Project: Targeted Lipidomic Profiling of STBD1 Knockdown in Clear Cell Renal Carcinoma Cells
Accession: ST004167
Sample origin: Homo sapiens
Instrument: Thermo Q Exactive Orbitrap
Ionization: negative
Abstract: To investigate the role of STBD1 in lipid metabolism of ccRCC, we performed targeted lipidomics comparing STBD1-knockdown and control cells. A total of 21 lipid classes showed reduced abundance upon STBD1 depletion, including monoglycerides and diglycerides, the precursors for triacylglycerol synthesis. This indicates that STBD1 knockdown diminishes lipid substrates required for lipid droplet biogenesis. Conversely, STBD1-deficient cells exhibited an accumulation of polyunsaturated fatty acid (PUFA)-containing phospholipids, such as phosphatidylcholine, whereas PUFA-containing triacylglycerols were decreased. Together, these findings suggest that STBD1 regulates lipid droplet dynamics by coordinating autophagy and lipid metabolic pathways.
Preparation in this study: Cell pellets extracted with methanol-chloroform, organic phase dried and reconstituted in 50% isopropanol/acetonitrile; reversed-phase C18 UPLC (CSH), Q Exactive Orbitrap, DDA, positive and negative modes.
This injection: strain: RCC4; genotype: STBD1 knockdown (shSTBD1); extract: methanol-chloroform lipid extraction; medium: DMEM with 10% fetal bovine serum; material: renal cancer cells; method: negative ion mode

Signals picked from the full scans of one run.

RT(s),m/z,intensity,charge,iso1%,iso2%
2,220.7665,2.3e4,-,-,-
2,267.1968,1.7e4,-,-,-
2,616.7688,2.8e4,-,-,-
2,327.8549,1.9e4,-,-,-
3,544.7635,2.7e4,-,-,-
3,388.8741,2.2e4,-,-,-
3,337.8764,2.2e4,-,-,-
3,249.9848,2.1e4,-,-,-
4,342.8439,9.5e4,-,-,-
4,357.8722,6.8e4,-,-,-
4,323.8492,4.6e4,-,-,-
4,278.8531,4.0e4,-,-,-
4,208.0399,2.9e4,-,-,-
4,522.7754,2.5e4,-,-,-
4,282.7065,2.3e4,-,-,-
4,269.1760,2.2e4,-,-,-
4,207.8318,1.9e4,-,-,-
4,257.2122,1.9e4,-,-,-
4,243.1963,1.7e4,-,-,-
4,315.2540,1.7e4,-,-,-
4,347.8167,1.6e4,-,-,-
6,314.8175,8.7e4,-,-,-
6,322.8508,5.2e4,-,-,-
6,228.9443,4.5e4,-,-,-
6,234.8554,3.0e4,-,-,-
6,311.8518,2.5e4,-,-,-
6,269.8323,2.3e4,-,-,-
6,333.7919,1.7e4,-,-,-
6,225.1129,1.6e4,-,-,-
6,269.9065,1.5e4,-,-,-
7,216.8766,1.5e5,-,-,-
7,369.8422,8.0e4,-,-,-
7,345.8175,6.1e4,-,-,-
7,308.8565,3.5e4,-,-,-
7,372.8392,3.2e4,-,-,-
7,326.8457,3.0e4,-,-,-
7,357.8447,2.9e4,-,-,-
7,243.8370,2.8e4,-,-,-
7,356.8472,2.4e4,-,-,-
7,260.8274,2.1e4,-,-,-
7,299.1864,1.6e4,-,-,-
9,212.8843,3.5e4,-,-,-
9,223.9116,3.3e4,-,-,-
9,240.9021,2.6e4,-,-,-
9,292.8966,2.1e4,-,-,-
9,622.7617,1.9e4,-,-,-
11,456.8614,2.0e4,-,-,-
12,243.8990,7.3e4,-,-,-
12,231.8101,2.9e4,-,-,-
12,245.8946,2.5e4,-,-,-
12,204.7911,2.1e4,-,-,-
12,591.7617,1.6e4,-,-,-
14,411.8810,3.6e4,-,-,-
14,206.7885,3.0e4,-,-,-
14,396.8913,2.1e4,-,-,-
14,462.8789,1.6e4,-,-,-
14,213.8828,1.6e4,-,-,-
14,257.9189,1.5e4,-,-,-
15,350.8670,1.2e5,-,-,-
15,330.6626,4.0e4,-,-,-
15,226.9088,3.3e4,-,-,-
15,248.9858,2.6e4,-,-,-
15,325.2174,1.8e4,-,-,-
15,213.1492,1.7e4,-,-,-
17,233.9143,2.1e4,-,-,-
17,267.8481,1.7e4,-,-,-
17,257.8194,1.7e4,-,-,-
19,209.8334,1.1e5,-,-,-
19,219.8451,6.5e4,-,-,-
19,251.7868,4.7e4,-,-,-
19,253.7840,3.4e4,-,-,-
19,259.8178,2.9e4,-,-,-
19,265.8510,2.8e4,-,-,-
19,249.7891,2.1e4,-,-,-
19,255.8223,2.1e4,-,-,-
19,203.8440,2.0e4,-,-,-
19,216.7801,1.6e4,-,-,-
19,214.7828,1.5e4,-,-,-
20,221.8885,4.7e4,-,-,-
20,219.8913,4.4e4,-,-,-
20,206.8240,2.4e4,-,-,-
20,201.8016,1.9e4,-,-,-
20,241.7578,1.8e4,-,-,-
22,329.8461,1.6e5,-,-,-
22,243.9529,1.2e5,-,-,-
22,331.8431,1.2e5,1,12,-
22,353.9268,9.9e4,1,15,40
22,339.8747,6.0e4,1,22,30
22,235.8272,5.2e4,-,-,-
22,363.9556,4.2e4,-,-,-
22,228.7954,2.5e4,-,-,-
22,299.2593,2.1e4,-,-,-
22,351.9316,1.6e4,-,-,-
24,225.7981,2.1e5,-,-,-
24,227.7952,1.4e5,-,-,-
24,343.8980,1.1e5,1,17,75
24,241.7932,4.7e4,-,-,-
24,285.8562,4.5e4,-,-,-
24,223.8032,3.4e4,-,-,-
24,287.8532,3.2e4,-,-,-
